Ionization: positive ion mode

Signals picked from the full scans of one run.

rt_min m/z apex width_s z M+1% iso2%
2.93 627.673 1.1e4 3 3 102 -
2.93 331.649 8.9e3 2 2 40 -
2.93 873.465 7.0e3 2 1 45 -
2.93 456.211 6.2e3 2 2 41 -
2.93 640.329 5.6e3 2 - - -
2.93 437.238 5.6e3 2 2 46 -
2.93 471.761 4.9e3 2 - - -
2.93 304.477 4.2e3 2 3 33 -
2.93 480.495 2.9e3 3 2 57 -
2.94 255.942 1.9e4 15 - - -
2.94 564.319 9.5e3 2 2 57 -
2.94 604.315 7.2e3 2 - - -
2.94 640.134 3.4e3 3 - - -
2.94 707.349 3.0e3 3 2 59 -
2.94 474.973 4.8e3 2 2 44 -
2.94 632.962 4.7e3 2 3 97 -
2.94 471.904 3.5e3 2 3 73 -
2.94 605.353 3.3e3 2 - - -
2.94 271.913 2.8e3 19 - - -
2.95 441.268 9.1e3 2 2 47 -
2.95 661.318 5.8e3 2 2 50 -
2.95 520.736 3.7e3 2 - - -
2.95 693.638 3.7e3 3 3 110 -
2.95 520.484 3.2e3 2 2 75 -
2.95 528.789 2.9e3 2 2 68 -
2.95 515.953 2.9e3 3 3 97 -
2.95 434.219 2.1e4 3 - - -
2.95 514.802 1.8e4 2 2 57 -
2.95 448.212 1.4e4 2 3 70 -
2.95 621.838 1.0e4 3 2 66 -
2.95 618.828 7.0e3 3 2 63 -
2.95 412.883 6.4e3 3 3 69 -
2.95 629.819 3.9e3 2 2 69 -
2.95 579.917 3.5e3 3 3 90 -
2.95 648.334 3.5e3 3 3 106 -
2.95 282.907 3.4e3 2 - - -
2.95 343.536 3.2e3 2 - - -
2.96 433.965 2.2e4 3 2 54 -
2.96 537.802 6.7e3 2 1 19 -
2.96 671.811 4.8e3 2 2 94 -
2.96 443.702 3.2e3 4 - - -
2.96 443.454 3.1e3 3 - - -
2.96 567.247 3.0e3 2 2 47 -
2.96 535.707 3.0e3 2 2 61 -
2.96 256.954 2.8e3 10 - - -
2.96 434.717 4.4e3 3 - - -
2.97 569.313 1.1e4 2 1 22 -
2.97 608.916 9.7e3 2 - - -
2.97 616.706 4.5e3 2 - - -
2.97 609.720 4.4e3 2 - - -
2.97 322.720 3.2e3 2 - - -
2.97 571.331 2.8e3 2 - - -
2.98 761.145 1.8e4 2 2 53 -
2.98 609.117 1.6e4 2 1 9 -
2.98 609.318 1.3e4 2 - - -
2.98 760.891 1.1e4 2 2 148 -
2.98 609.519 8.5e3 2 - - -
2.98 761.890 4.8e3 3 - - -
2.98 770.627 4.3e3 2 2 49 -
2.98 381.846 4.1e3 3 3 69 -
2.98 616.908 4.1e3 2 - - -
2.98 475.735 3.4e3 2 - - -
2.98 461.736 2.9e3 2 2 54 -
2.98 884.518 5.5e3 2 1 45 -
2.98 705.844 4.3e3 2 2 67 -
2.98 442.762 4.1e3 2 2 58 -
2.98 906.499 3.3e3 2 1 44 -
2.98 473.482 3.0e3 2 - - -
2.99 578.284 1.6e4 4 3 103 -
2.99 936.419 1.4e4 2 2 103 -
2.99 628.333 1.3e4 2 - - -
2.99 375.173 1.2e4 2 - - -
2.99 469.468 1.2e4 3 - - -
2.99 464.721 8.5e3 2 2 78 -
2.99 928.433 8.4e3 2 2 95 -
2.99 628.080 8.4e3 2 2 109 -
2.99 955.392 6.7e3 4 2 106 -
2.99 837.105 6.1e3 2 3 114 -
2.99 652.686 5.7e3 2 3 107 -
2.99 474.908 5.2e3 3 3 86 -
2.99 637.820 4.5e3 2 - - -
2.99 628.833 4.5e3 2 - - -
2.99 472.956 3.9e3 1 - - -
2.99 474.458 3.9e3 2 - - -
2.99 441.292 3.0e3 2 2 62 -
2.99 375.776 2.9e3 2 - - -
3.00 523.932 2.2e4 2 3 80 -
3.00 637.266 1.4e4 3 3 101 -
3.00 375.373 1.2e4 2 - - -
3.00 619.293 1.0e4 3 3 110 -
3.00 478.452 9.9e3 2 - - -
3.00 464.972 9.6e3 3 2 41 -
3.00 478.201 9.4e3 3 2 56 -
3.00 375.576 7.3e3 2 - - -
3.00 711.860 6.5e3 2 2 84 -
3.00 472.709 5.5e3 2 - - -
3.00 631.941 5.5e3 2 3 108 -
3.00 947.408 5.1e3 2 2 104 -
3.00 405.524 4.7e3 3 3 76 -
3.00 454.726 3.7e3 2 2 56 -
3.00 495.784 3.7e3 2 2 58 -
3.00 454.975 3.6e3 2 - - -
3.00 644.592 3.5e3 3 3 97 -
3.00 474.209 3.4e3 2 2 95 -
3.00 638.069 3.3e3 2 - - -
3.00 543.349 3.2e3 2 - - -
3.00 629.610 2.8e3 2 3 162 -
3.00 654.866 1.3e4 2 2 72 -
3.00 664.662 1.2e4 2 3 106 -
3.00 436.915 1.1e4 2 3 120 -
3.00 183.184 4.3e3 2 - - -
3.00 666.343 3.1e3 3 - - -
3.00 449.565 3.0e3 3 3 98 -
3.01 553.296 1.2e4 2 2 58 -
3.01 436.752 5.8e3 2 1 40 -
3.01 438.235 2.8e3 2 - - -
3.01 596.798 8.4e3 2 2 64 -
3.01 524.783 3.1e3 2 2 74 -
3.02 318.877 9.2e3 1 - - -
3.02 151.035 7.1e3 54 - - -
3.02 280.097 4.8e3 1 - - -
3.02 539.958 1.7e4 2 3 74 -
3.02 809.432 5.2e3 2 2 90 -
3.02 333.826 4.2e3 2 3 58 -
3.02 711.963 3.3e3 2 - - -
3.03 255.945 2.0e4 6 - - -
3.03 482.216 7.2e3 2 3 89 -
3.03 352.835 6.2e3 2 3 58 -
3.03 710.159 3.4e3 3 - - -
3.03 552.608 3.4e3 3 1 33 -
3.03 361.914 3.2e3 2 - - -
3.03 608.385 1.5e4 2 1 24 -
3.03 543.799 9.2e3 3 2 54 -
3.03 613.340 5.9e3 1 - - -
3.03 472.768 4.5e3 2 2 59 -
3.03 670.284 2.9e3 2 2 67 -
3.04 409.534 2.1e4 2 3 62 -
3.04 830.418 1.9e4 2 2 82 -
3.04 613.796 1.8e4 2 2 59 -
3.04 627.797 1.5e4 2 2 57 -
3.04 566.599 1.4e4 2 3 78 -
3.04 605.814 1.2e4 3 2 61 -
3.04 616.804 1.0e4 2 2 63 -
3.04 425.201 8.2e3 3 2 46 -
3.04 624.787 6.1e3 2 - - -
3.04 467.575 5.9e3 2 3 84 -
3.04 760.881 4.9e3 2 - - -
3.04 547.942 4.3e3 2 3 114 -
3.04 849.392 4.2e3 3 2 83 -
3.04 667.276 4.1e3 2 2 59 -
3.04 422.183 3.5e3 2 3 67 -
3.04 396.884 3.4e3 1 3 60 -
3.04 404.208 3.2e3 2 3 76 -
3.04 425.452 7.7e3 2 - - -
3.04 579.247 3.1e3 1 3 96 -
3.04 274.137 3.1e3 3 - - -
3.05 665.351 1.3e4 2 1 25 -
3.05 352.152 5.0e3 2 2 40 -
3.05 156.040 5.0e3 223 - - -
3.05 527.761 3.4e3 2 2 79 -
3.06 532.916 5.8e3 2 3 96 -
3.06 457.259 3.7e3 3 - - -
3.06 399.939 3.5e3 2 - - -
3.06 779.893 1.1e4 2 2 77 -
3.06 572.311 4.5e3 3 2 66 -
3.06 400.192 3.6e3 3 - - -
3.06 457.006 3.3e3 2 2 59 -
3.07 634.072 1.8e4 3 - - -
3.07 633.573 1.6e4 2 2 99 -
3.07 844.425 1.0e4 2 3 129 -
3.07 540.039 8.1e3 3 - - -
3.07 607.562 8.1e3 2 2 39 -
3.07 643.311 7.5e3 2 2 47 -
3.07 539.790 7.2e3 3 - - -
3.07 607.310 6.9e3 3 2 92 -
3.07 643.557 5.4e3 3 - - -
3.07 643.059 5.4e3 2 2 101 -
3.07 857.074 3.4e3 2 3 137 -
3.07 515.051 3.3e3 2 - - -
3.07 514.649 3.2e3 2 - - -
3.07 719.379 3.1e3 3 3 114 -
3.08 701.859 4.7e3 2 2 72 -
3.08 514.853 4.4e3 2 - - -
3.08 609.806 3.9e3 3 2 57 -
3.08 481.234 2.0e4 2 3 74 -
3.08 721.344 8.1e3 2 2 74 -
3.08 536.250 6.2e3 3 3 87 -
3.08 597.083 4.5e3 2 - - -
3.08 597.282 4.3e3 2 - - -
3.08 496.588 4.1e3 2 3 80 -
3.08 491.940 3.4e3 2 3 73 -
3.08 493.882 3.3e3 2 3 89 -
3.08 176.553 3.3e3 310 - - -
3.08 746.099 3.0e3 3 2 75 -
3.09 627.645 5.7e3 2 3 93 -
3.09 722.119 3.8e3 2 2 65 -
3.09 756.852 1.3e4 2 2 61 -
3.09 409.862 1.3e4 2 3 62 -
3.09 436.253 9.8e3 2 2 50 -
3.09 756.601 8.6e3 2 2 130 -
3.09 652.410 8.4e3 2 1 31 -
3.09 605.883 8.0e3 2 - - -
3.09 556.988 7.5e3 3 3 99 -
3.09 606.301 6.0e3 2 2 52 -
3.09 606.084 5.8e3 2 - - -
3.09 614.791 5.7e3 2 2 48 -
3.09 766.337 3.2e3 3 2 68 -
3.09 633.262 3.1e3 2 - - -
3.09 692.344 2.9e3 3 - - -
3.10 605.684 8.6e3 2 - - -
3.10 605.484 5.4e3 2 - - -
3.10 564.301 4.0e3 2 - - -
3.10 692.177 3.9e3 2 - - -
3.10 558.327 3.2e3 2 2 53 -
3.10 651.833 4.2e3 3 - - -
3.10 569.295 3.2e3 2 1 52 -
3.10 326.068 2.9e3 2 - - -
3.11 590.819 1.4e4 2 2 61 -
3.11 803.366 6.3e3 3 2 75 -
3.11 657.388 6.0e3 2 1 35 -
3.11 442.755 4.9e3 2 2 50 -
3.11 218.151 4.7e3 8 - - -
3.11 443.005 4.2e3 3 - - -
3.11 539.299 3.9e3 2 3 93 -
3.11 651.325 1.6e4 3 3 91 -
3.11 642.898 7.2e3 2 - - -
3.11 803.618 7.1e3 2 - - -
3.11 643.096 6.1e3 2 - - -
3.11 348.174 5.3e3 2 2 31 -
3.11 643.298 4.7e3 2 - - -
3.11 486.584 4.0e3 3 3 70 -
3.11 642.698 3.8e3 2 - - -
3.11 803.117 3.4e3 2 1 77 -
3.11 629.303 3.4e3 2 2 74 -
3.11 539.935 3.1e3 2 - - -
3.12 536.572 7.9e3 2 3 79 -
3.12 726.337 4.9e3 3 2 133 -
3.12 402.679 3.3e3 2 2 70 -
3.12 663.971 3.2e3 2 3 105 -
3.12 540.205 4.9e3 2 - - -
3.12 261.160 3.5e3 2 - - -
3.12 612.313 3.1e3 4 - - -
3.12 612.067 3.0e3 2 - - -
3.13 962.491 1.8e4 2 1 46 -
3.13 500.724 1.6e4 2 2 54 -
3.13 984.475 1.3e4 2 1 49 -
3.13 461.754 1.1e4 2 2 49 -
3.13 793.444 9.7e3 2 1 37 -
3.13 503.733 9.3e3 2 2 55 -
3.13 321.499 7.9e3 2 3 59 -
3.13 978.457 7.2e3 2 1 50 -
3.13 492.741 5.8e3 2 2 53 -
3.13 463.704 5.4e3 3 2 54 -
3.13 497.214 4.4e3 2 - - -
3.13 486.199 4.0e3 2 - - -
3.13 446.262 4.0e3 2 - - -
3.13 543.211 3.6e3 2 2 51 -
3.13 449.675 3.5e3 2 2 52 -
3.13 675.350 3.5e3 3 2 52 -
3.13 593.326 3.3e3 2 1 62 -
3.13 300.119 3.1e3 2 - - -
3.13 314.795 3.1e3 2 - - -
3.13 521.284 2.0e4 2 2 54 -
3.13 497.722 6.2e3 3 1 39 -
3.13 516.697 3.5e3 2 2 62 -
3.13 665.986 2.9e3 2 3 104 -
3.14 499.993 4.3e3 2 2 31 -
3.14 499.741 3.8e3 2 2 69 -
3.14 273.166 1.8e4 4 1 12 -
3.14 696.435 4.7e3 2 1 34 -
3.15 713.686 1.2e4 3 3 115 -
3.15 717.344 1.2e4 2 2 78 -
3.15 491.548 3.0e3 2 - - -
3.15 301.070 2.9e3 3 - - -
3.15 713.422 4.4e3 3 - - -
3.15 652.692 4.1e3 2 3 105 -
3.15 573.301 2.9e3 2 - - -
3.15 490.019 2.8e3 2 - - -
3.16 239.088 2.2e4 3 1 9 -
3.16 711.028 1.7e4 2 3 110 -
3.16 616.244 1.6e4 2 3 85 -
3.16 229.141 1.3e4 6 1 12 -
3.16 923.858 9.2e3 2 2 84 -
3.16 723.676 6.6e3 2 3 111 -
3.16 217.107 5.9e3 3 - - -
3.16 543.262 5.0e3 2 - - -
3.16 543.010 4.8e3 2 2 75 -
3.16 718.688 4.0e3 2 - - -
3.16 736.320 3.6e3 2 2 45 -
3.16 659.658 3.3e3 2 3 112 -
3.16 173.079 3.0e3 3 - - -
3.16 627.544 2.9e3 2 2 55 -
3.16 600.001 1.6e4 2 3 90 -
3.16 450.253 9.1e3 2 2 49 -
3.16 450.504 8.9e3 2 - - -
3.16 915.876 6.5e3 2 2 89 -
3.16 628.892 4.9e3 2 3 81 -
3.16 260.185 4.6e3 3 - - -
3.16 610.919 3.8e3 2 3 83 -
3.16 459.740 3.2e3 3 - - -
3.16 459.991 2.9e3 2 - - -
3.17 495.601 1.0e4 3 3 85 -
3.17 742.897 4.4e3 3 2 88 -
3.17 725.528 4.5e3 2 - - -
3.17 725.365 3.3e3 2 3 106 -
3.18 241.105 5.8e3 2 - - -
3.18 594.286 5.7e3 2 1 32 -
3.18 870.434 3.2e3 3 - - -
3.18 791.916 3.0e3 2 2 61 -
3.19 569.271 1.6e4 3 3 98 -
3.19 527.948 5.3e3 3 3 110 -
3.19 689.370 3.0e3 2 - - -
3.19 436.942 2.9e3 2 - - -
3.19 521.807 7.8e3 2 2 58 -
3.19 544.279 5.8e3 2 2 66 -
3.19 505.297 5.5e3 2 3 100 -
3.19 477.306 3.4e3 2 2 64 -
3.20 522.303 4.7e3 2 - - -
3.20 581.324 4.7e3 2 - - -
3.20 720.844 3.5e3 2 2 69 -
3.20 604.315 3.0e3 2 2 50 -
3.21 739.760 3.6e3 2 3 129 -
3.21 735.067 1.8e4 2 3 138 -
3.21 286.227 7.7e3 2 - - -
3.21 626.859 5.5e3 2 2 67 -
3.21 271.117 4.8e3 3 - - -
3.21 670.657 4.8e3 2 3 110 -
3.22 503.244 4.7e3 2 - - -
3.22 503.785 4.4e3 3 - - -
3.22 548.792 5.9e3 2 2 57 -
3.22 789.471 3.0e3 3 - - -
3.23 614.984 3.4e3 3 3 98 -
3.24 738.904 1.4e4 2 1 33 -
3.24 573.618 1.4e4 2 3 84 -
3.24 430.716 7.2e3 2 - - -
3.24 874.627 4.3e3 2 - - -
3.24 829.445 4.1e3 2 2 96 -
3.24 874.825 4.0e3 2 - - -
3.24 586.268 3.2e3 3 3 91 -
3.24 188.068 2.9e3 5 - - -
3.24 840.947 2.0e4 2 2 86 -
3.24 431.708 2.0e4 2 2 50 -
3.24 430.466 7.2e3 2 2 47 -
3.24 791.420 6.7e3 2 1 16 -
3.24 633.539 4.9e3 2 - - -
3.24 739.904 4.4e3 5 - - -
3.24 791.171 4.3e3 2 2 129 -
3.24 859.920 4.0e3 2 - - -
3.24 874.422 3.9e3 2 - - -
3.24 568.293 3.4e3 3 3 106 -
3.24 633.136 3.1e3 2 - - -
3.24 682.365 3.1e3 2 2 76 -
3.24 791.923 3.0e3 3 - - -
3.25 406.189 4.3e3 3 2 47 -
3.25 645.596 2.2e4 2 2 39 -
3.25 645.344 1.4e4 2 2 109 -
3.25 860.121 8.7e3 2 3 145 -
3.25 626.836 8.1e3 2 2 38 -
3.25 655.083 7.4e3 2 - - -
3.25 633.339 7.3e3 3 - - -
3.25 626.587 6.2e3 2 2 91 -
3.25 654.828 4.5e3 3 2 111 -
3.25 524.267 4.0e3 2 - - -
3.25 872.770 3.1e3 2 3 128 -
3.25 655.581 2.9e3 2 - - -
3.26 580.309 1.0e4 2 2 56 -
3.26 641.327 4.8e3 2 - - -
3.26 545.555 3.2e3 2 - - -
3.26 622.348 1.2e4 2 2 64 -
3.26 641.319 4.5e3 2 1 31 -
3.26 427.882 3.7e3 2 3 75 -
3.27 259.203 1.2e4 3 - - -
3.27 931.848 3.4e3 2 - - -
3.27 718.028 1.5e4 3 3 115 -
3.27 548.509 4.4e3 2 - - -
3.27 932.046 4.3e3 2 - - -
3.27 932.250 4.3e3 2 - - -
3.27 730.674 4.1e3 2 3 119 -
3.27 548.259 3.8e3 2 2 67 -
3.27 932.451 3.1e3 2 - - -
3.28 666.346 6.7e3 2 2 67 -
3.28 431.225 4.9e3 2 - - -
3.28 739.154 1.1e4 2 2 52 -
3.28 739.405 9.4e3 3 - - -
3.28 591.726 8.1e3 2 - - -
3.28 118.122 6.6e3 13 - - -
3.28 566.976 2.8e3 3 - - -
3.29 255.945 1.8e4 13 - - -
3.29 591.526 9.1e3 2 - - -
3.29 591.325 5.5e3 3 - - -
3.29 591.927 4.7e3 2 - - -
3.29 631.090 2.9e3 2 2 111 -
3.30 203.063 8.2e3 4 - - -
3.30 631.340 4.4e3 2 - - -
3.30 236.999 3.1e3 25 - - -
3.30 299.110 2.2e4 2 1 11 -
3.30 677.325 8.5e3 2 2 74 -
3.30 218.151 4.6e3 21 - - -
3.30 315.076 3.5e3 3 - - -
3.31 406.650 7.3e3 2 2 38 -
